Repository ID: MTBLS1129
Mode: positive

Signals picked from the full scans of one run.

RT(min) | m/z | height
3.96 | 498.709 | 6.2e3
3.96 | 618.130 | 9.1e4
3.96 | 616.892 | 8.4e4
3.96 | 816.509 | 3.8e4
3.96 | 617.644 | 3.4e4
3.96 | 818.158 | 2.9e4
3.96 | 618.882 | 2.8e4
3.96 | 612.884 | 2.6e4
3.96 | 498.112 | 2.1e4
3.96 | 614.122 | 1.6e4
3.96 | 498.508 | 1.4e4
3.96 | 494.703 | 1.4e4
3.96 | 620.125 | 1.1e4
3.96 | 497.321 | 1.1e4
3.96 | 497.119 | 9.2e3
3.96 | 623.361 | 8.7e3
3.96 | 495.104 | 8.7e3
3.96 | 495.698 | 8.2e3
3.96 | 398.758 | 6.5e3
3.97 | 619.625 | 4.8e4
3.97 | 619.372 | 3.7e4
3.97 | 498.308 | 2.3e4
3.97 | 498.105 | 2.0e4
3.97 | 612.636 | 1.8e4
3.97 | 499.301 | 1.7e4
3.97 | 499.100 | 1.7e4
3.97 | 494.904 | 1.5e4
3.97 | 613.870 | 1.4e4
3.97 | 620.859 | 1.2e4
3.97 | 819.816 | 1.2e4
3.97 | 620.606 | 1.2e4
3.97 | 604.367 | 1.1e4
3.97 | 493.913 | 1.0e4
3.97 | 625.377 | 9.3e3
3.97 | 624.606 | 6.8e3
3.97 | 497.903 | 6.3e3
3.97 | 822.127 | 5.9e3
3.97 | 627.895 | 8.8e4
3.97 | 629.135 | 8.7e4
3.97 | 831.186 | 3.8e4
